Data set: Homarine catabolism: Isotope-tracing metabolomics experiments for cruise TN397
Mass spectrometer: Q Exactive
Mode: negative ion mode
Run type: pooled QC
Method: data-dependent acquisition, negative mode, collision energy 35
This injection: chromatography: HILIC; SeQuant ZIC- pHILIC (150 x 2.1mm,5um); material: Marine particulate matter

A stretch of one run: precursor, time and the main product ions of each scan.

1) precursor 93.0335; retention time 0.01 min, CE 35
65.0385 33
74.9896 11
93.0335 999

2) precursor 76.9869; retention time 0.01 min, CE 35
59.9841 999
76.9869 38

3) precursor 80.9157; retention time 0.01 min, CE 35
80.9157 999
80.9640 22

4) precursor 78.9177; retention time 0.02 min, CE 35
61.9883 10
78.9177 999

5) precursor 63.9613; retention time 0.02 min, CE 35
63.9343 8
63.9613 999
63.9913 11

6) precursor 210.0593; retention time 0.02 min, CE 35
63.9612 496
64.9691 173
93.0336 34
141.0006 999
146.0967 55
210.0591 804

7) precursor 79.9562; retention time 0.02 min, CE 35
79.9194 5
79.9562 999

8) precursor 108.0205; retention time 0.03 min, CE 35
58.9511 18
60.7447 16
62.3438 20
63.8705 18
67.5469 17
67.5973 16
70.3193 19
76.2881 17
91.7172 18
98.7478 17
103.1504 17
108.0206 999

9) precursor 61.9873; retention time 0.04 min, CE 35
61.9873 999

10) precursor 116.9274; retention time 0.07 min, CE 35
59.0126 317
59.9252 16
65.0134 17
71.0127 31
73.0283 450
74.9926 111
76.9902 19
89.0135 24
90.0086 324
90.9877 44
93.0547 17
97.9224 15
99.0078 37
99.9246 241
116.9275 999

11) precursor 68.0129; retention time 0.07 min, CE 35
50.0024 655
65.9973 37
68.0130 999

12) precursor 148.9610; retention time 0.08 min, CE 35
74.9926 677
106.0400 17
148.9610 999

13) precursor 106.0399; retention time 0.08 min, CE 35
64.0181 147
65.0133 205
65.9973 12
79.0289 14
106.0400 999

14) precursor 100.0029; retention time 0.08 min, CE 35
57.0334 28
58.0286 999
59.0126 68
72.9919 122
82.0287 26
100.0029 642

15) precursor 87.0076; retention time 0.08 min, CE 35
72.9424 73
87.0076 999

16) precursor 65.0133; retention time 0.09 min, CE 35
64.0055 46
64.9857 9
65.0133 999

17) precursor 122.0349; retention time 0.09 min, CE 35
65.0134 135
66.0336 35
67.0289 36
78.8735 32
79.0290 523
82.0161 441
92.0242 93
94.0287 88
95.0239 157
112.0421 28
112.1076 28
122.0350 999

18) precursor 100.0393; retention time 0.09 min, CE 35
57.0334 65
58.0286 999
59.0127 130
60.0451 39
71.0405 36
72.9919 160
100.0392 191

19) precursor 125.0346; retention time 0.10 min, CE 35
58.0287 225
58.9538 150
65.9974 429
67.0290 972
68.0132 230
69.0333 224
69.9948 157
80.0129 148
82.0288 235
97.0398 242
110.0477 304
115.0730 153
125.0346 999

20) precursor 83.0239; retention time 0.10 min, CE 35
66.9580 553
83.0239 999

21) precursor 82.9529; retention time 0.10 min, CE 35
66.9580 70
82.9530 999

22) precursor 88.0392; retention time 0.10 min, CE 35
53.9474 69
79.0040 74
88.0393 999

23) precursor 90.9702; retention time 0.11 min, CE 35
50.0024 464
59.9661 25
64.0055 26
64.0181 49
65.0132 19
74.9896 309
75.9609 18
90.9702 999

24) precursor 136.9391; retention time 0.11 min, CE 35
79.9561 6
93.0333 8
136.9391 999

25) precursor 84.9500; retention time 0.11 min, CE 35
68.9551 68
84.9500 999

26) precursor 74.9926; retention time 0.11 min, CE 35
59.9661 35
72.9920 12
74.9926 999

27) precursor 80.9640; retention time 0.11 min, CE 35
63.9612 5
65.0133 17
80.9640 999

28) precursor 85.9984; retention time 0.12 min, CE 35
59.9494 22
85.9984 999

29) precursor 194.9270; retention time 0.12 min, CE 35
96.9590 999

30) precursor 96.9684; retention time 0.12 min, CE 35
79.9562 999

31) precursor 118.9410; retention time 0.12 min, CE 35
95.9511 290
118.9410 999

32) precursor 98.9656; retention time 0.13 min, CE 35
81.9520 348
98.9630 999

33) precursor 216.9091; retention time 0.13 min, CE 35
96.9590 999
136.9391 121

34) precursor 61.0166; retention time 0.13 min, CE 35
60.9664 7
60.9919 999
61.0164 7

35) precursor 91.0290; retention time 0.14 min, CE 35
50.0024 496
59.9661 67
64.0055 19
64.0181 56
65.0134 19
74.9896 623
75.9608 22
91.0290 999

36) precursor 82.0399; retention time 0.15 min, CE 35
55.0178 26
64.0180 56
65.9973 74
66.0085 147
82.0399 999

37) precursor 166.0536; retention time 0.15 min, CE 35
79.9562 502
80.9639 49
166.0536 999

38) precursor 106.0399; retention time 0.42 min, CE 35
64.0181 142
65.0133 159
79.0288 8
106.0399 999

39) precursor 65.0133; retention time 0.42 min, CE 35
64.0055 48
65.0133 999

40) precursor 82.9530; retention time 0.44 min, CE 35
66.9580 64
82.9530 999

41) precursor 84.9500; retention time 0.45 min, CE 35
68.9551 61
84.9500 999

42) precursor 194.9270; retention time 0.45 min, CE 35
96.9590 999

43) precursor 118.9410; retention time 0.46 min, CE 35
95.9511 301
118.9410 999

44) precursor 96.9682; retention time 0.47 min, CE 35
79.9562 999

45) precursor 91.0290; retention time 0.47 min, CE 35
50.0024 421
59.9661 37
64.0055 26
64.0181 61
65.0133 17
74.9896 342
91.0290 999

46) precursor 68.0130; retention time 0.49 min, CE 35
50.0024 775
52.0160 17
52.1131 20
65.9973 40
68.0130 999

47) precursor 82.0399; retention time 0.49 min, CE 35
58.0545 26
64.0181 47
65.0575 22
65.9974 65
66.0086 167
74.9246 24
82.0399 999

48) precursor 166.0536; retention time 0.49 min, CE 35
79.9562 507
80.9641 37
166.0536 999

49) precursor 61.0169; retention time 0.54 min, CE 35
60.9919 999

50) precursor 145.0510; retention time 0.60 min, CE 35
50.0154 106
65.9781 105
103.0920 100
118.0401 999
145.0511 529

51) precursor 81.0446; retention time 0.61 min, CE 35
50.0367 21
64.0181 71
65.0133 166
81.0447 999

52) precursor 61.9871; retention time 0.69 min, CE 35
61.9872 999

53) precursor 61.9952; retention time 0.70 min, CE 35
61.9872 999

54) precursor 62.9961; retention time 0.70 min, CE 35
60.9919 6
62.9962 999

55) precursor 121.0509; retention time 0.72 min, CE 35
53.9224 95
93.0335 164
94.0400 167
97.9471 196
121.0509 999

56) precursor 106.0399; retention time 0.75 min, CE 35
64.0181 138
65.0133 185
79.0290 10
106.0400 999

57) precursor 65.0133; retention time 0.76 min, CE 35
64.0055 62
65.0133 999
65.0414 6

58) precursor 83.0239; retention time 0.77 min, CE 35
66.9580 127
68.0005 16
83.0239 999

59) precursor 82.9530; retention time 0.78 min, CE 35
66.9580 61
68.0003 6
82.9530 999

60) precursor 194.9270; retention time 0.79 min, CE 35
96.9590 999
